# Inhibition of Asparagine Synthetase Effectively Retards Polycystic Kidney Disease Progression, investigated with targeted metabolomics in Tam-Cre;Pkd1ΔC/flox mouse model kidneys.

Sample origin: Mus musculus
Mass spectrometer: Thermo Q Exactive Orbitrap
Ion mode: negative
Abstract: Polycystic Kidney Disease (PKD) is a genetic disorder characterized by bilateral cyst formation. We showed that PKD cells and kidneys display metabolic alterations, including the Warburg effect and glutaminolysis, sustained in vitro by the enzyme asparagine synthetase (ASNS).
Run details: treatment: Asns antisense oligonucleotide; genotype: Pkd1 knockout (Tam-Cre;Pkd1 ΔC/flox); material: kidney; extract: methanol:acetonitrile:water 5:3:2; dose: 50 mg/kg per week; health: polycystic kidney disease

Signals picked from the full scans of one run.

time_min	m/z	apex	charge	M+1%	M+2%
0.67	102.056	2.1e5	-	-	-
0.67	99.020	2.0e5	-	-	-
0.67	120.032	1.5e5	-	-	-
0.68	145.051	6.5e5	-	-	-
0.68	117.056	5.8e5	-	-	-
0.68	165.076	4.7e5	-	-	-
0.68	144.078	4.2e5	-	-	-
0.68	156.067	7.3e5	-	-	-
0.68	337.039	7.0e5	-	-	-
0.68	79.957	6.7e5	-	-	-
0.68	115.040	6.1e5	-	-	-
0.68	324.072	6.0e5	-	-	-
0.68	244.119	5.9e5	-	-	-
0.68	350.110	5.5e5	-	-	-
0.68	128.072	5.2e5	-	-	-
0.68	214.072	5.1e5	-	-	-
0.68	285.134	4.9e5	-	-	-
0.68	153.031	4.7e5	-	-	-
0.68	231.087	4.5e5	-	-	-
0.68	233.103	4.2e5	-	-	-
0.68	342.083	4.2e5	-	-	-
0.68	311.135	4.2e5	-	-	-
0.68	310.151	4.0e5	-	-	-
0.68	142.051	3.6e5	-	-	-
0.68	196.061	2.9e5	-	-	-
0.69	137.036	5.8e5	-	-	-
0.69	85.030	5.2e5	-	-	-
0.69	201.124	4.9e5	-	-	-
0.69	184.060	4.8e5	-	-	-
0.69	168.078	3.0e5	-	-	-
0.69	310.114	3.0e5	-	-	-
0.69	143.071	2.9e5	-	-	-
0.69	220.083	2.8e5	-	-	-
0.69	127.040	2.4e5	-	-	-
0.69	326.111	5.8e5	-	-	-
0.69	225.024	5.2e5	-	-	-
0.69	325.066	3.0e5	-	-	-
0.70	156.028	4.2e5	-	-	-
0.70	410.081	2.2e5	-	-	-
0.70	492.084	1.9e5	-	-	-
0.70	427.019	7.0e5	-	-	-
0.70	797.042	5.4e5	1	19	-
0.70	605.004	5.4e5	-	-	-
0.70	687.007	5.0e5	-	-	-
0.70	783.026	4.5e5	1	21	-
0.70	206.010	4.4e5	-	-	-
0.70	574.994	4.3e5	-	-	-
0.70	194.989	3.4e5	-	-	-
0.70	485.049	3.4e5	-	-	-
0.70	413.003	3.4e5	-	-	-
0.70	560.978	3.2e5	-	-	-
0.70	642.981	2.8e5	-	-	-
0.70	739.000	2.6e5	-	-	-
0.70	724.984	2.6e5	-	-	-
0.70	375.015	2.4e5	-	-	-
0.70	495.006	2.4e5	-	-	-
0.70	344.979	2.2e5	-	-	-
0.70	320.034	2.1e5	-	-	-
0.70	769.010	2.0e5	-	-	-
0.70	478.975	2.0e5	-	-	-
0.70	567.052	2.0e5	-	-	-
0.70	452.020	1.9e5	-	-	-
0.70	508.985	1.8e5	-	-	-
0.70	370.017	1.7e5	-	-	-
0.70	484.040	1.5e5	-	-	-
0.70	806.987	1.5e5	-	-	-
0.70	821.003	1.5e5	-	-	-
0.70	426.982	1.4e5	-	-	-
0.70	240.081	1.1e5	-	-	-
0.70	391.107	4.2e5	-	-	-
0.70	656.997	3.8e5	-	-	-
0.70	509.022	3.8e5	-	-	-
0.70	492.991	3.0e5	-	-	-
0.70	377.092	2.8e5	-	-	-
0.70	473.111	2.5e5	-	-	-
0.70	402.037	2.4e5	-	-	-
0.70	879.045	2.0e5	-	-	-
0.70	124.002	2.0e5	-	-	-
0.70	555.114	1.8e5	-	-	-
0.70	590.989	1.8e5	-	-	-
0.70	888.990	1.3e5	-	-	-
0.70	591.025	1.1e5	-	-	-
0.70	637.117	9.1e4	-	-	-
0.70	546.962	8.9e4	-	-	-
0.71	340.126	3.9e5	-	-	-
0.71	881.002	2.3e5	-	-	-
0.71	895.018	2.2e5	-	-	-
0.71	295.089	1.5e5	-	-	-
0.71	419.020	1.4e5	-	-	-
0.71	718.000	1.2e5	1	73	-
0.71	541.098	1.2e5	-	-	-
0.71	733.014	1.1e5	-	-	-
0.71	323.095	8.0e4	-	-	-
0.71	799.000	3.3e5	1	28	-
0.71	553.994	2.5e5	-	-	-
0.71	814.974	1.9e5	-	-	-
0.71	784.984	1.6e5	-	-	-
0.71	459.095	1.5e5	-	-	-
0.71	115.076	1.2e5	-	-	-
0.71	418.011	1.1e5	-	-	-
0.71	606.962	1.1e5	-	-	-
0.71	623.101	1.1e5	-	-	-
0.71	213.049	9.1e4	-	-	-
0.71	665.029	8.7e4	-	-	-
0.71	830.991	6.0e4	-	-	-
0.72	813.016	3.8e5	-	-	-
0.72	702.982	2.3e5	-	-	-
0.72	822.961	1.3e5	-	-	-
0.72	224.023	6.3e5	-	-	-
0.72	374.014	5.4e5	-	-	-
0.72	538.975	4.7e5	-	-	-
0.72	620.978	3.7e5	-	-	-
0.72	740.958	1.9e5	-	-	-
0.72	718.956	1.6e5	-	-	-
0.72	501.023	1.2e5	-	-	-
0.72	748.986	1.2e5	-	-	-
0.72	764.960	9.1e4	-	-	-
0.72	557.072	7.3e4	-	-	-
0.73	716.997	6.4e5	-	-	-
0.73	456.972	4.5e5	-	-	-
0.73	732.971	4.2e5	1	36	-
0.73	754.973	2.6e5	-	-	-
0.73	141.012	2.3e5	-	-	-
0.73	732.016	1.9e5	-	-	-
0.73	396.972	1.7e5	-	-	-
0.73	836.976	1.6e5	-	-	-
0.73	337.016	1.5e5	-	-	-
0.73	910.992	1.4e5	-	-	-
0.73	389.154	1.4e5	-	-	-
0.73	210.008	1.3e5	-	-	-
0.73	904.964	1.2e5	-	-	-
0.73	800.958	1.1e5	-	-	-
0.73	688.965	1.1e5	-	-	-
0.73	660.913	1.0e5	-	-	-
0.73	221.121	9.4e4	-	-	-
0.73	140.012	9.1e4	-	-	-
0.73	317.977	9.0e4	-	-	-
0.73	323.001	8.8e4	-	-	-
0.73	501.117	8.3e4	-	-	-
0.73	489.085	1.8e5	-	-	-
0.73	571.088	1.7e5	-	-	-
0.73	912.951	1.1e5	-	-	-
0.73	524.959	9.1e4	-	-	-
0.74	213.086	5.1e5	-	-	-
0.74	128.005	4.9e5	-	-	-
0.74	554.949	2.4e5	-	-	-
0.74	337.111	2.0e5	-	-	-
0.74	488.959	1.5e5	-	-	-
0.74	407.081	1.3e5	-	-	-
0.74	896.977	1.3e5	-	-	-
0.74	653.091	1.2e5	-	-	-
0.74	562.936	8.6e4	-	-	-
0.74	393.066	7.9e4	-	-	-
0.74	636.952	1.8e5	-	-	-
0.74	926.966	8.5e4	-	-	-
0.74	117.929	8.3e4	-	-	-
0.74	414.961	7.5e4	-	-	-
0.74	436.946	6.5e4	-	-	-
0.75	141.013	4.2e5	-	-	-
0.75	228.105	1.1e5	-	-	-
0.75	554.989	1.1e5	-	-	-
0.75	829.993	7.9e4	-	-	-
0.75	577.009	7.7e4	-	-	-
0.75	325.078	7.7e4	-	-	-
0.75	129.006	1.6e5	-	-	-
0.75	419.114	1.3e5	-	-	-
0.75	548.957	8.9e4	-	-	-
0.75	131.083	2.0e5	-	-	-
0.75	308.980	1.5e5	-	-	-
0.75	262.070	9.0e4	-	-	-
0.75	82.041	6.5e4	-	-	-
0.75	480.933	5.8e4	-	-	-
0.76	255.107	4.7e5	-	-	-
0.76	248.997	3.0e5	-	-	-
0.76	292.966	2.3e5	-	-	-
0.76	263.097	2.0e5	-	-	-
0.76	120.032	1.4e5	-	-	-
0.76	201.023	9.4e4	-	-	-
0.76	228.064	8.5e4	-	-	-
0.76	435.088	7.6e4	-	-	-
0.76	405.962	7.2e4	-	-	-
0.76	316.979	7.0e4	-	-	-
0.76	254.968	6.8e4	-	-	-
0.76	261.985	6.5e4	-	-	-
0.76	457.975	6.5e4	-	-	-
0.76	517.955	6.0e4	-	-	-
0.76	428.977	3.5e5	-	-	-
0.76	157.994	2.6e5	-	-	-
0.76	419.977	1.8e5	-	-	-
0.76	472.946	1.7e5	-	-	-
0.76	241.092	1.7e5	-	-	-
0.76	279.092	1.7e5	-	-	-
0.76	243.075	1.7e5	-	-	-
0.76	127.997	1.0e5	-	-	-
0.76	712.963	1.0e5	-	-	-
0.76	622.973	9.3e4	-	-	-
0.76	600.952	8.2e4	-	-	-
0.76	392.070	7.8e4	-	-	-
0.76	763.963	7.5e4	-	-	-
0.76	668.940	7.2e4	-	-	-
0.76	525.999	7.1e4	-	-	-
0.76	229.060	6.8e4	-	-	-
0.76	199.070	6.7e4	-	-	-
0.76	222.135	6.6e4	-	-	-
0.76	213.094	6.3e4	-	-	-
0.77	331.000	5.4e5	-	-	-
0.77	426.961	3.1e5	-	-	-
0.77	224.978	3.1e5	-	-	-
0.77	166.994	3.0e5	-	-	-
0.77	844.963	1.7e5	-	-	-
0.77	390.943	1.7e5	-	-	-
0.77	860.937	1.5e5	-	-	-
0.77	854.909	1.2e5	-	-	-
0.77	682.916	9.8e4	-	-	-
0.77	160.038	8.7e4	-	-	-
0.77	332.958	8.6e4	-	-	-
0.77	586.936	7.2e4	-	-	-
0.77	734.970	6.8e4	-	-	-
0.77	210.963	6.3e4	-	-	-
0.77	234.981	6.2e4	-	-	-
0.77	486.962	7.0e5	1	17	-
0.77	650.968	6.7e5	1	19	-
0.77	746.986	6.2e5	1	24	-
0.77	590.968	5.3e5	-	-	-
0.77	508.964	4.4e5	1	17	-
0.77	516.951	4.4e5	-	-	-
0.77	672.971	4.1e5	-	-	-
0.77	113.022	4.1e5	-	-	-
0.77	410.987	3.8e5	-	-	-
0.77	828.990	2.9e5	-	-	-
0.77	540.970	2.7e5	-	-	-
0.77	748.945	2.6e5	-	-	-
0.77	658.955	2.6e5	-	-	-
0.77	674.929	2.4e5	-	-	-
0.77	830.948	1.7e5	-	-	-
0.77	606.999	1.4e5	-	-	-
0.77	918.980	1.3e5	-	-	-
0.77	934.954	1.2e5	-	-	-
0.77	772.906	1.2e5	-	-	-
0.77	920.938	1.1e5	-	-	-
0.77	475.069	1.0e5	-	-	-
0.77	517.091	9.9e4	-	-	-
0.77	127.004	9.3e4	-	-	-
0.77	72.112	7.2e4	-	-	-
0.77	542.928	7.0e4	-	-	-
0.77	474.074	6.7e4	-	-	-
0.77	870.883	6.1e4	-	-	-
0.78	404.958	6.6e5	-	-	-
0.78	598.954	5.9e5	-	-	-
0.78	680.957	5.6e5	1	23	20
0.78	458.967	4.8e5	-	-	-
0.78	606.942	4.6e5	1	17	18
0.78	688.945	4.6e5	-	-	-
0.78	374.969	4.3e5	-	-	-
0.78	524.996	3.7e5	-	-	-
0.78	770.947	3.5e5	-	-	-
0.78	576.952	3.4e5	-	-	-
0.78	584.939	3.4e5	-	-	-
0.78	762.960	3.3e5	-	-	-
0.78	666.942	3.3e5	-	-	-
0.78	420.972	3.2e5	-	-	-
0.78	510.980	2.3e5	-	-	-
0.78	704.918	2.3e5	-	-	-
0.78	756.932	2.0e5	-	-	-
0.78	786.921	2.0e5	-	-	-
0.78	852.951	1.9e5	1	36	-
0.78	696.931	1.8e5	-	-	-
0.78	778.934	1.7e5	-	-	-
0.78	838.935	1.7e5	-	-	-
0.78	868.924	1.5e5	-	-	-
0.78	526.954	1.3e5	-	-	-
0.78	614.928	1.2e5	-	-	-
0.78	570.923	1.1e5	-	-	-
0.78	764.919	1.1e5	-	-	-
0.78	728.937	9.9e4	-	-	-
0.78	652.926	9.1e4	-	-	-
0.78	616.944	9.1e4	-	-	-
0.78	578.910	8.9e4	-	-	-
0.78	518.949	8.9e4	-	-	-
0.78	950.928	8.8e4	-	-	-
0.78	802.895	8.8e4	-	-	-
0.78	942.940	7.8e4	-	-	-
0.78	532.925	6.0e4	-	-	-
0.78	524.938	3.4e5	-	-	-
0.78	434.948	2.9e5	-	-	-
0.78	494.949	2.6e5	-	-	-
0.78	592.926	2.5e5	-	-	-
0.78	622.915	2.4e5	-	-	-
0.78	328.984	2.4e5	-	-	-
0.78	444.951	2.2e5	-	-	-
0.78	502.936	1.9e5	-	-	-
0.78	474.941	1.6e5	-	-	-
0.78	690.903	1.6e5	-	-	-
0.78	420.932	1.5e5	-	-	-
0.78	113.993	1.3e5	-	-	-
0.78	556.944	1.3e5	-	-	-
0.78	720.893	1.2e5	-	-	-
0.78	646.934	1.1e5	-	-	-
0.78	632.918	9.6e4	-	-	-
0.78	630.960	9.5e4	-	-	-
0.78	638.889	9.4e4	-	-	-
0.78	600.913	9.1e4	-	-	-
0.78	564.931	8.9e4	-	-	-
0.78	662.908	8.5e4	-	-	-
0.79	278.986	5.4e5	-	-	-
0.79	376.963	4.7e5	-	-	-
0.79	158.989	4.3e5	-	-	-
0.79	346.974	3.3e5	-	-	-
0.79	322.955	3.3e5	-	-	-
0.79	196.983	2.1e5	-	-	-
0.79	510.923	2.0e5	-	-	-
0.79	412.946	2.0e5	-	-	-
0.79	362.948	1.9e5	-	-	-
0.79	608.900	1.9e5	-	-	-
0.79	540.913	1.6e5	-	-	-
0.79	526.897	1.4e5	-	-	-
0.79	352.945	1.2e5	-	-	-
0.79	460.925	8.9e4	-	-	-
0.79	458.909	8.3e4	-	-	-
0.79	158.970	8.3e4	-	-	-
0.79	488.920	7.3e4	-	-	-
0.79	496.907	6.8e4	-	-	-
0.79	308.940	6.7e4	-	-	-
0.79	158.995	6.6e4	-	-	-
0.79	271.081	6.5e4	-	-	-
0.79	338.929	6.1e4	-	-	-
0.79	262.955	4.8e5	-	-	-
0.79	344.958	3.2e5	-	-	-
0.79	246.981	2.7e5	-	-	-
0.79	360.932	2.2e5	-	-	-
0.79	442.935	2.2e5	-	-	-
0.79	128.960	2.1e5	-	-	-
0.79	330.943	1.8e5	-	-	-
0.79	294.960	1.7e5	-	-	-
0.79	264.971	1.7e5	-	-	-
0.79	428.920	1.4e5	-	-	-
0.79	144.973	1.2e5	-	-	-
0.79	314.969	1.2e5	-	-	-
0.79	392.937	1.1e5	-	-	-
0.79	376.906	9.6e4	-	-	-
0.79	384.951	9.3e4	-	-	-
0.79	280.945	7.6e4	-	-	-
0.79	182.968	7.1e4	-	-	-
0.79	444.894	6.6e4	-	-	-
0.79	400.925	6.6e4	-	-	-
0.79	452.938	5.9e4	-	-	-
0.79	248.939	2.5e5	-	-	-
0.79	114.980	1.9e5	-	-	-
0.79	278.929	1.7e5	-	-	-
0.79	264.913	1.4e5	-	-	-
0.79	302.948	1.1e5	-	-	-
0.79	127.051	8.4e4	-	-	-
0.79	195.051	8.3e4	-	-	-
0.79	318.921	6.6e4	-	-	-
0.79	100.965	6.2e4	-	-	-
0.80	232.966	1.7e5	-	-	-
0.80	288.932	8.8e4	-	-	-
0.80	286.974	7.1e4	-	-	-
0.80	316.927	6.1e4	-	-	-
0.80	302.890	5.9e4	-	-	-
0.80	272.958	5.8e4	-	-	-
0.80	84.991	3.0e5	-	-	-
0.80	220.945	1.9e5	-	-	-
0.80	160.936	1.7e5	-	-	-
0.80	204.971	1.4e5	-	-	-
0.80	206.929	1.0e5	-	-	-
0.80	220.887	7.7e4	-	-	-
0.80	190.955	7.2e4	-	-	-
0.80	158.939	6.1e4	-	-	-
0.81	204.913	8.3e4	-	-	-
0.81	286.916	7.9e4	-	-	-
0.81	194.906	2.3e5	-	-	-
0.82	201.025	1.8e5	-	-	-
0.82	100.986	8.8e4	-	-	-
0.83	126.965	5.3e5	-	-	-
0.83	75.009	2.3e5	-	-	-
0.83	234.976	6.2e5	-	-	-
0.84	94.981	1.5e5	-	-	-
0.85	126.965	5.5e5	-	-	-
0.86	75.009	4.0e5	1	2	-
0.86	203.997	1.5e5	-	-	-
0.86	135.031	1.1e5	-	-	-
0.86	201.136	1.0e5	1	9	-
0.88	151.026	5.6e5	1	5	-
0.88	126.965	5.5e5	-	-	-
0.88	243.062	3.1e5	1	9	-
0.88	115.051	2.1e5	-	-	-
0.88	173.987	6.7e4	-	-	-
0.88	279.996	5.9e4	-	-	-
0.88	218.997	5.9e4	-	-	-
0.88	201.026	3.7e5	-	-	-
0.88	97.041	1.8e5	-	-	-
0.88	212.090	1.8e5	1	10	-
0.88	198.075	9.1e4	-	-	-
0.88	170.080	7.5e4	-	-	-
0.88	74.025	3.0e5	-	-	-
0.88	68.014	2.8e5	-	-	-
0.88	158.082	1.3e5	1	8	-
0.88	137.036	6.5e4	-	-	-
0.89	109.041	1.3e5	-	-	-
